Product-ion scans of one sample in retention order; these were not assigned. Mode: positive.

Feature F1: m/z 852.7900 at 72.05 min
{"mz": [524.519, 525.579, 549.550, 550.585, 551.611, 552.558, 553.509, 577.683, 578.612, 579.525, 580.481, 581.516, 606.600, 607.600, 835.804],
 "rel": [4, 3, 2, 10, 27, 61, 65, 26, 85, 100, 4, 4, 7, 10, 17]}

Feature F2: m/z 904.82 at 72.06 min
{"mz": [576.636, 577.597, 603.717, 604.672, 605.592, 631.643, 632.644, 633.658, 887.004, 887.922],
 "rel": [3, 3, 28, 100, 97, 2, 3, 3, 4, 31]}

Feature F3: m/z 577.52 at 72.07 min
{"mz": [121.105, 123.129, 135.113, 137.135, 149.159, 151.120, 163.170, 165.195, 177.217, 221.238, 237.239, 239.210, 247.243, 265.274, 303.298, 313.305, 321.278, 503.472],
 "rel": [4, 6, 9, 7, 7, 7, 4, 7, 3, 5, 4, 45, 22, 100, 3, 26, 24, 12]}

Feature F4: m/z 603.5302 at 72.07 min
{"mz": [93.069, 95.085, 97.101, 107.085, 109.101, 111.080, 111.116, 121.101, 123.116, 135.116, 137.132, 149.132, 151.148, 163.148, 165.163, 247.241, 265.252, 603.533],
 "rel": [27, 100, 52, 25, 61, 7, 21, 70, 23, 62, 8, 30, 8, 11, 7, 13, 16, 11]}

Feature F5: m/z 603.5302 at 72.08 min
{"mz": [135.113, 137.139, 149.167, 151.185, 165.199, 177.222, 191.227, 247.274, 265.290, 293.254, 303.327, 321.315, 339.335, 511.656, 529.565, 547.627, 585.738],
 "rel": [8, 2, 7, 4, 4, 3, 2, 24, 100, 3, 3, 24, 29, 3, 20, 5, 3]}

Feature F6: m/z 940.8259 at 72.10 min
{"mz": [589.557, 591.551, 603.570, 615.580, 617.560, 627.559, 629.609, 639.607, 641.563, 643.604, 647.640, 653.602, 655.618, 667.624, 669.602, 905.843, 923.250, 923.886],
 "rel": [6, 15, 25, 3, 9, 11, 2, 7, 47, 3, 3, 6, 5, 5, 2, 11, 6, 100]}

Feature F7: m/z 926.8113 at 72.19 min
{"mz": [269.228, 287.249, 341.335, 577.576, 579.586, 603.589, 605.603, 625.591, 627.609, 653.594, 891.858, 909.841],
 "rel": [4, 9, 3, 7, 12, 6, 100, 25, 22, 5, 3, 59]}

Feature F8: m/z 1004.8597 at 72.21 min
{"mz": [625.602, 627.553, 629.616, 631.632, 651.590, 653.617, 655.632, 657.601, 659.633, 677.623, 679.623, 681.628, 683.632, 703.625, 705.618, 731.638, 969.902, 987.890],
 "rel": [3, 2, 4, 3, 5, 16, 25, 12, 2, 4, 3, 5, 6, 8, 19, 3, 7, 100]}

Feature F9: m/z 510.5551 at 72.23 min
{"mz": [254.284, 272.294, 282.315, 300.325, 338.378, 340.393, 356.388, 454.498, 510.559],
 "rel": [3, 100, 9, 4, 34, 21, 52, 3, 17]}

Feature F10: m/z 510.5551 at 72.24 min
{"mz": [272.296, 282.352, 300.370, 339.399, 340.406, 356.411, 454.505, 466.550],
 "rel": [100, 4, 4, 9, 21, 40, 5, 3]}

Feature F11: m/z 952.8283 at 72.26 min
{"mz": [287.325, 295.225, 313.311, 341.318, 597.557, 603.618, 605.604, 606.352, 625.575, 627.597, 629.604, 631.643, 633.660, 651.611, 653.594, 679.610, 917.872, 935.876],
 "rel": [2, 2, 7, 3, 2, 8, 100, 2, 6, 6, 14, 29, 18, 24, 19, 6, 6, 75]}

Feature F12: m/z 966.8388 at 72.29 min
{"mz": [591.575, 615.551, 617.556, 619.594, 629.541, 639.558, 641.519, 643.588, 645.609, 653.562, 655.598, 665.605, 667.574, 679.557, 681.597, 693.585, 931.817, 949.825],
 "rel": [2, 3, 21, 8, 4, 4, 3, 4, 5, 18, 3, 8, 19, 3, 2, 3, 6, 100]}

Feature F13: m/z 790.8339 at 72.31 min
{"mz": [605.603, 716.872, 737.868, 755.857, 772.919, 773.866],
 "rel": [16, 3, 12, 100, 8, 26]}

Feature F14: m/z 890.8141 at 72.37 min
{"mz": [563.604, 577.607, 589.716, 591.627, 603.648, 605.636, 617.629, 619.652, 631.651, 873.884],
 "rel": [10, 47, 8, 100, 26, 10, 30, 4, 4, 22]}

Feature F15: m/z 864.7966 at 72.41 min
{"mz": [537.499, 551.523, 563.582, 565.534, 577.562, 579.548, 591.563, 592.213, 593.551, 605.578, 619.576, 847.791],
 "rel": [9, 32, 38, 95, 72, 18, 100, 3, 5, 22, 5, 17]}

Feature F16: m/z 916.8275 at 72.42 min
{"mz": [589.630, 591.642, 603.626, 617.640, 629.675, 631.656, 643.644, 645.662, 881.978, 899.292, 899.939],
 "rel": [11, 5, 57, 100, 3, 9, 3, 3, 2, 2, 28]}

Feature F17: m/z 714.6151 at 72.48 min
{"mz": [369.342, 369.987, 696.890, 697.656],
 "rel": [100, 3, 6, 23]}

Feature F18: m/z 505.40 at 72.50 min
{"mz": [125.155, 175.206, 235.239, 251.098, 284.180, 323.340, 399.915, 417.876, 429.308, 431.933, 435.444, 445.066, 449.341, 458.526, 482.490, 487.554, 488.540, 489.246],
 "rel": [10, 12, 8, 11, 7, 16, 8, 21, 8, 18, 7, 11, 6, 7, 7, 100, 20, 7]}

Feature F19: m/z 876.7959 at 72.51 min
{"mz": [549.516, 551.571, 575.616, 577.577, 579.588, 603.587, 605.617, 607.618, 859.207, 859.888],
 "rel": [4, 4, 17, 100, 19, 39, 20, 2, 3, 13]}

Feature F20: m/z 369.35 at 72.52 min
{"mz": [95.085, 109.101, 121.101, 123.116, 135.116, 147.116, 149.132, 161.132, 175.148, 189.163, 215.179, 233.226, 243.210, 257.226, 259.241, 273.257, 287.273, 369.351],
 "rel": [9, 13, 6, 6, 17, 26, 10, 22, 10, 7, 10, 6, 9, 6, 9, 6, 6, 100]}

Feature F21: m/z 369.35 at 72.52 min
{"mz": [135.114, 147.114, 149.163, 161.156, 175.177, 189.156, 203.175, 215.169, 217.145, 229.178, 233.210, 243.203, 247.257, 257.200, 259.247, 273.260, 287.258, 313.312],
 "rel": [50, 42, 26, 61, 36, 43, 46, 33, 22, 33, 65, 100, 26, 50, 57, 43, 66, 24]}

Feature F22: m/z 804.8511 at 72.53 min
{"mz": [95.085, 97.101, 109.101, 123.116, 184.073, 267.268, 437.151, 505.529, 786.843],
 "rel": [2, 4, 3, 3, 100, 4, 3, 2, 8]}

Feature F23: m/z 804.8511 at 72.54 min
{"mz": [184.078, 269.243, 283.259, 297.248, 325.272, 339.354, 353.360, 367.280, 381.468, 409.423, 437.429, 493.529, 619.657, 752.030, 769.955, 786.380, 787.223, 787.924],
 "rel": [5, 6, 5, 6, 7, 5, 6, 7, 5, 5, 5, 4, 4, 5, 39, 10, 36, 100]}

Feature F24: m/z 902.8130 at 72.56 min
{"mz": [271.260, 289.273, 313.313, 551.544, 575.586, 577.654, 579.595, 601.576, 603.545, 605.573, 629.603, 631.613, 633.592, 867.853, 885.811],
 "rel": [3, 6, 2, 4, 2, 4, 100, 25, 32, 11, 21, 3, 2, 8, 28]}

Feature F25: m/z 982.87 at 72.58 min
{"mz": [630.630, 631.639, 632.636, 633.627, 635.650, 653.647, 654.626, 655.614, 656.643, 657.629, 680.641, 681.659, 682.683, 683.650, 709.701, 947.956, 965.871],
 "rel": [3, 6, 10, 10, 2, 2, 7, 9, 3, 4, 3, 6, 9, 11, 3, 5, 100]}

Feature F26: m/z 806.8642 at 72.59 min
{"mz": [535.618, 608.722, 730.909, 731.813, 748.860, 753.992, 771.836, 788.351, 789.103, 789.917],
 "rel": [3, 7, 3, 8, 2, 20, 76, 4, 32, 100]}

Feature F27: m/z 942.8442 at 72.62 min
{"mz": [577.626, 591.626, 601.623, 603.659, 605.639, 615.630, 617.661, 619.685, 629.665, 631.690, 641.707, 643.655, 645.689, 655.691, 657.706, 669.684, 907.923, 925.916],
 "rel": [6, 14, 4, 14, 10, 13, 21, 8, 26, 8, 18, 58, 8, 8, 7, 13, 16, 100]}

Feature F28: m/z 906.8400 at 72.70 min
{"mz": [95.085, 97.101, 109.101, 121.101, 123.116, 135.116, 265.252, 266.255, 577.518, 578.521, 579.524, 603.533, 604.537, 605.543, 606.552, 607.555, 632.568, 633.572],
 "rel": [27, 14, 19, 11, 11, 12, 18, 14, 11, 35, 35, 10, 33, 56, 88, 100, 25, 33]}

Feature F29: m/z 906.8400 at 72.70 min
{"mz": [550.553, 551.487, 577.570, 578.552, 579.550, 603.597, 604.655, 605.660, 606.597, 607.530, 631.615, 632.600, 633.586, 634.597, 635.701, 661.627, 889.083, 889.852],
 "rel": [3, 2, 13, 40, 34, 11, 43, 69, 92, 100, 6, 21, 25, 2, 3, 4, 7, 35]}

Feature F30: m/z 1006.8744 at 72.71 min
{"mz": [625.591, 627.689, 629.645, 631.630, 651.605, 653.626, 655.625, 657.667, 659.657, 679.639, 681.658, 683.653, 685.689, 705.700, 707.673, 733.689, 971.950, 989.960],
 "rel": [2, 3, 3, 5, 7, 5, 11, 12, 15, 7, 3, 4, 7, 9, 18, 5, 6, 100]}

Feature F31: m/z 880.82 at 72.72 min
{"mz": [551.564, 552.540, 553.529, 577.664, 578.643, 579.592, 580.540, 581.495, 605.693, 606.610, 607.542, 634.629, 635.581, 863.121, 863.844],
 "rel": [6, 14, 13, 22, 75, 100, 73, 78, 18, 59, 79, 2, 3, 4, 20]}

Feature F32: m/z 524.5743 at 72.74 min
{"mz": [268.299, 272.294, 282.315, 286.310, 296.330, 300.325, 352.393, 394.440, 436.486, 524.575],
 "rel": [4, 2, 100, 6, 2, 3, 3, 2, 21, 28]}

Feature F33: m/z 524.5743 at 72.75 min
{"mz": [272.319, 282.351, 286.340, 300.361, 352.430, 394.474, 454.532, 506.587],
 "rel": [4, 100, 12, 6, 6, 5, 3, 2]}

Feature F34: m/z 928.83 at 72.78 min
{"mz": [269.272, 287.256, 341.358, 577.601, 579.625, 603.616, 605.695, 607.631, 608.246, 627.612, 629.647, 655.696, 893.936, 911.278, 911.937],
 "rel": [4, 10, 5, 3, 8, 3, 28, 100, 3, 48, 13, 5, 5, 7, 58]}

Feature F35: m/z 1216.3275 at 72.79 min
{"mz": [296.330, 352.393, 590.658, 608.669],
 "rel": [13, 13, 10, 100]}

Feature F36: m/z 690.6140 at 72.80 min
{"mz": [97.101, 116.962, 125.057, 205.846, 294.985, 319.819, 354.143, 384.661, 421.463, 440.971, 659.726, 661.741, 662.747],
 "rel": [26, 17, 12, 17, 13, 15, 13, 14, 21, 16, 18, 100, 22]}

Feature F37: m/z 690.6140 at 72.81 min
{"mz": [369.360, 420.437, 536.657, 658.716, 661.858, 662.874, 672.048, 672.917, 673.708],
 "rel": [100, 2, 4, 2, 6, 3, 4, 14, 17]}

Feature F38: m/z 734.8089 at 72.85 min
{"mz": [155.171, 169.192, 184.041, 300.350, 370.377, 536.682, 715.685, 716.341, 717.141, 717.819],
 "rel": [2, 2, 5, 3, 8, 9, 2, 4, 27, 100]}

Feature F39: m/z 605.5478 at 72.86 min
{"mz": [93.069, 95.085, 97.101, 107.085, 109.101, 111.116, 121.101, 123.117, 125.132, 135.117, 137.132, 149.132, 165.163, 247.242, 265.252, 267.268, 293.284, 605.549],
 "rel": [4, 33, 18, 3, 23, 10, 12, 13, 2, 12, 7, 8, 2, 6, 14, 5, 3, 100]}

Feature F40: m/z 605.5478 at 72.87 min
{"mz": [135.166, 137.172, 149.172, 163.213, 165.185, 239.281, 247.286, 249.286, 265.324, 266.320, 267.326, 293.305, 294.343, 321.353, 341.387, 349.369, 530.533, 531.600],
 "rel": [10, 7, 7, 5, 6, 9, 23, 7, 100, 15, 31, 29, 5, 20, 27, 9, 5, 16]}

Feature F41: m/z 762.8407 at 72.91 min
{"mz": [184.073, 268.299, 296.331, 492.551, 506.565, 507.568, 510.560, 520.582, 534.597, 535.600, 538.591, 744.832, 745.836, 746.840, 762.842],
 "rel": [1, 1, 1, 1, 15, 5, 1, 1, 8, 3, 1, 6, 3, 1, 100]}

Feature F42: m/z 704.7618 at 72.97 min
{"mz": [184.146, 185.033, 284.266, 340.381, 341.421, 366.407, 644.830, 646.765, 662.770, 668.846, 669.828, 672.870, 674.875, 675.894, 677.813, 686.780, 687.775, 688.558],
 "rel": [9, 3, 3, 91, 3, 3, 6, 5, 6, 6, 9, 3, 7, 6, 3, 72, 100, 3]}

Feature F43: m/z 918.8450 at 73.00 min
{"mz": [563.633, 577.647, 591.653, 593.688, 603.679, 605.664, 617.722, 619.646, 631.677, 633.668, 645.699, 647.709, 659.691, 901.906],
 "rel": [9, 19, 65, 3, 16, 73, 53, 100, 24, 8, 30, 5, 9, 35]}

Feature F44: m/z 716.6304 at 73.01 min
{"mz": [193.207, 308.354, 369.347, 392.434, 475.582, 476.663, 477.546, 518.630, 520.699, 547.716, 548.671, 562.661, 575.662, 632.809, 686.928, 697.864, 698.857, 699.717],
 "rel": [3, 4, 100, 3, 3, 9, 2, 4, 2, 2, 3, 2, 2, 3, 3, 10, 27, 13]}

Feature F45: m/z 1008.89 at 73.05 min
{"mz": [603.564, 627.533, 629.592, 631.598, 653.574, 655.581, 657.597, 659.635, 662.663, 663.662, 681.576, 683.609, 685.621, 709.642, 711.660, 735.718, 973.875, 991.877],
 "rel": [5, 3, 4, 6, 8, 3, 4, 11, 3, 4, 10, 5, 4, 25, 3, 2, 7, 100]}

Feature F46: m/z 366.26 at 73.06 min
{"mz": [212.179, 219.239, 240.146, 251.232, 264.239, 281.285, 282.038, 306.222, 307.231, 309.140, 311.294, 320.338, 322.296, 331.392, 339.370, 340.052, 348.314, 349.400],
 "rel": [13, 10, 12, 9, 10, 14, 10, 18, 15, 100, 19, 12, 28, 22, 17, 23, 79, 56]}

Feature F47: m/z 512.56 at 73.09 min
{"mz": [339.382, 340.383, 356.388, 357.391, 358.394],
 "rel": [3, 4, 19, 97, 100]}

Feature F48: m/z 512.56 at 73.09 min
{"mz": [356.502, 357.456, 358.418],
 "rel": [21, 95, 100]}

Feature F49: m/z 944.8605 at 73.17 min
{"mz": [589.561, 591.562, 603.577, 605.584, 617.597, 619.608, 629.581, 631.620, 643.615, 645.609, 647.630, 657.652, 659.630, 671.635, 673.625, 909.899, 927.255, 927.949],
 "rel": [18, 10, 24, 20, 61, 16, 8, 50, 40, 100, 9, 11, 36, 19, 15, 11, 9, 83]}

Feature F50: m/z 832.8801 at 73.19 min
{"mz": [184.051, 758.883, 779.965, 797.854, 814.962, 815.866],
 "rel": [8, 5, 10, 100, 11, 23]}

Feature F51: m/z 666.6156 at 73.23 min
{"mz": [272.251, 369.323, 576.759, 610.591, 647.736, 648.792, 649.619],
 "rel": [5, 100, 6, 3, 2, 4, 9]}

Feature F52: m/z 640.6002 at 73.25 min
{"mz": [271.196, 283.221, 286.329, 340.060, 369.394, 400.442, 401.427, 417.333, 484.491, 493.267, 528.530, 583.749, 584.628, 598.813, 621.976, 622.664, 623.574, 624.380],
 "rel": [12, 9, 7, 12, 50, 18, 54, 8, 7, 9, 9, 7, 17, 10, 38, 100, 60, 52]}

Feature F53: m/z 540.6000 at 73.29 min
{"mz": [300.325, 301.328, 302.332, 329.359, 330.363, 339.381, 340.384, 540.597],
 "rel": [43, 100, 57, 4, 2, 5, 5, 9]}

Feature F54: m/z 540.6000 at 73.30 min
{"mz": [302.308, 339.400],
 "rel": [100, 4]}

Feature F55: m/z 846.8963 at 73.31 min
{"mz": [95.085, 109.101, 124.999, 160.961, 182.078, 184.073, 199.800, 256.166, 302.032, 331.227, 350.891, 562.583, 670.154, 670.234, 707.437, 708.883, 765.246, 828.895],
 "rel": [4, 6, 4, 4, 3, 100, 3, 3, 3, 3, 4, 5, 4, 4, 3, 3, 3, 6]}

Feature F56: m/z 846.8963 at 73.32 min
{"mz": [184.139, 283.259, 437.477, 547.646, 549.515, 563.637, 564.607, 575.602, 577.722, 590.662, 661.673, 791.002, 793.936, 810.947, 811.946, 828.334, 829.091, 830.006],
 "rel": [8, 6, 6, 7, 7, 4, 7, 15, 7, 14, 9, 4, 7, 6, 73, 10, 61, 100]}

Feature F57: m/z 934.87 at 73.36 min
{"mz": [577.565, 578.568, 579.547, 604.609, 605.605, 606.589, 607.570, 631.648, 632.651, 633.647, 634.641, 635.604, 660.636, 661.632, 688.701, 689.677, 917.147, 917.917],
 "rel": [17, 47, 36, 10, 53, 100, 96, 13, 50, 72, 76, 80, 39, 51, 15, 23, 13, 57]}

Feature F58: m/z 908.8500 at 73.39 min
{"mz": [551.701, 552.651, 553.619, 577.603, 578.607, 579.632, 580.606, 581.607, 605.734, 606.751, 607.653, 608.613, 609.607, 633.703, 634.673, 635.655, 891.138, 891.949],
 "rel": [2, 5, 4, 3, 10, 18, 23, 20, 25, 97, 100, 28, 31, 6, 23, 31, 3, 13]}

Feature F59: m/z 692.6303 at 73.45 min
{"mz": [338.376, 356.399, 369.312, 538.663, 646.878, 660.784, 674.872, 675.759],
 "rel": [3, 21, 100, 2, 2, 7, 13, 66]}

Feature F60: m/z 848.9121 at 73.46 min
{"mz": [201.106, 523.623, 549.573, 551.557, 563.563, 575.595, 577.558, 603.625, 773.273, 773.942, 790.920, 792.993, 795.968, 813.224, 813.940, 830.979, 831.931],
 "rel": [2, 3, 28, 7, 3, 18, 25, 8, 5, 4, 2, 2, 15, 6, 41, 32, 100]}

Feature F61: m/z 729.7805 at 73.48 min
{"mz": [393.382, 435.428, 449.448, 477.580, 491.551, 505.437, 533.543, 561.696, 575.688, 589.726, 603.613, 617.735, 631.743, 645.694, 659.788, 673.690, 702.786, 711.781],
 "rel": [8, 9, 11, 9, 9, 9, 8, 11, 9, 9, 8, 8, 10, 14, 11, 13, 17, 100]}

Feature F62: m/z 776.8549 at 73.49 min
{"mz": [370.412, 758.321, 759.775],
 "rel": [5, 4, 100]}

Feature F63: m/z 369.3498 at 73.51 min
{"mz": [95.085, 109.101, 123.116, 135.116, 147.116, 149.132, 161.132, 175.147, 189.163, 203.179, 215.179, 233.226, 243.210, 257.226, 259.241, 273.257, 287.272, 369.351],
 "rel": [4, 6, 3, 10, 13, 5, 13, 5, 4, 4, 5, 4, 6, 4, 6, 4, 4, 100]}

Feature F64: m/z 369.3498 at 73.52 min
{"mz": [135.123, 147.111, 149.150, 161.161, 175.186, 189.150, 203.179, 215.187, 217.229, 219.233, 229.196, 233.266, 243.204, 247.257, 257.219, 259.249, 273.273, 287.283],
 "rel": [55, 49, 34, 66, 33, 49, 41, 39, 27, 27, 31, 57, 100, 22, 51, 60, 46, 66]}

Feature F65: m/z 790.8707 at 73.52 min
{"mz": [296.331, 506.565, 520.581, 534.597, 535.600, 536.604, 538.591, 562.627, 772.863, 773.867, 774.873, 790.872],
 "rel": [1, 1, 1, 14, 5, 1, 1, 1, 4, 2, 1, 100]}

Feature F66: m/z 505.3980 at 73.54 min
{"mz": [123.056, 151.166, 193.223, 231.204, 253.249, 268.283, 281.208, 283.254, 321.170, 337.396, 363.665, 408.502, 421.415, 445.690, 469.504, 487.551, 488.501, 497.265],
 "rel": [13, 11, 9, 7, 7, 8, 7, 9, 7, 8, 6, 9, 7, 10, 7, 100, 14, 16]}

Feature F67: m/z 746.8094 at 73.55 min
{"mz": [184.152, 340.405, 408.434, 422.509, 478.584, 520.724, 605.648, 646.802, 688.882, 690.866, 710.945, 711.877, 714.855, 715.939, 716.934, 717.974, 728.864, 729.878],
 "rel": [11, 10, 3, 2, 3, 3, 19, 3, 3, 4, 8, 14, 2, 4, 4, 3, 60, 100]}

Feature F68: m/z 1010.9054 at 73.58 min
{"mz": [603.654, 605.630, 627.669, 629.688, 631.691, 655.689, 659.739, 661.735, 683.728, 685.742, 687.765, 709.766, 711.741, 713.775, 737.770, 976.024, 994.012],
 "rel": [5, 3, 17, 3, 5, 10, 10, 8, 8, 4, 17, 7, 28, 3, 6, 11, 100]}

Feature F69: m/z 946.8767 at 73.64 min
{"mz": [549.528, 563.557, 577.552, 591.559, 605.575, 617.618, 619.615, 631.599, 633.636, 645.628, 647.637, 649.645, 659.635, 661.619, 673.641, 675.682, 687.671, 929.926],
 "rel": [5, 20, 24, 37, 22, 7, 46, 9, 23, 54, 100, 7, 19, 16, 37, 10, 22, 36]}

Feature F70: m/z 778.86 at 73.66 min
{"mz": [370.448, 372.397, 390.303, 392.359, 743.807, 760.084, 761.288, 761.937],
 "rel": [3, 7, 2, 3, 7, 7, 45, 100]}

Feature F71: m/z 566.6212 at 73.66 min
{"mz": [268.299, 272.294, 282.315, 286.309, 300.325, 352.393, 436.486, 478.533],
 "rel": [5, 3, 100, 5, 9, 2, 16, 5]}

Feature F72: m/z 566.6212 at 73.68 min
{"mz": [272.325, 282.331, 286.314, 300.330, 310.387, 328.368, 436.504, 438.530, 478.566, 496.565, 510.652, 520.699, 548.670],
 "rel": [6, 100, 11, 24, 4, 2, 48, 6, 16, 2, 3, 2, 2]}

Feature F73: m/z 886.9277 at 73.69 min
{"mz": [184.113, 602.690, 603.618, 618.633, 620.748, 743.843, 813.126, 826.818, 828.005, 828.902, 830.949, 833.985, 840.943, 850.998, 852.014, 854.989, 868.951, 869.930],
 "rel": [4, 4, 2, 4, 3, 3, 2, 4, 3, 4, 17, 4, 4, 9, 17, 4, 68, 100]}

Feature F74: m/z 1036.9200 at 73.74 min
{"mz": [625.614, 653.650, 655.644, 681.706, 685.713, 687.755, 689.716, 690.752, 691.805, 709.716, 713.758, 715.778, 735.715, 737.740, 763.750, 1001.985, 1020.000],
 "rel": [5, 23, 2, 3, 3, 26, 13, 2, 2, 2, 5, 13, 11, 16, 4, 5, 100]}

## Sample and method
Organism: Homo sapiens
MS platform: LTQ Orbitrap Velos
Preparation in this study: MPLEx chloroform/methanol extraction, lipid (organic) phase analysed by LC-MS/MS on LTQ Orbitrap Velos, HSS T3 column, positive mode.
Treatment: icMERS-CoV infection
Extract: MPLEx chloroform phase (lipids)
Time: 24 h
Method: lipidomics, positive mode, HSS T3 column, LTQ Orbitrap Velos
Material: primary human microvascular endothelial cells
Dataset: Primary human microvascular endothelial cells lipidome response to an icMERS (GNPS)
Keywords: omics, lipidomics, MERS-CoV
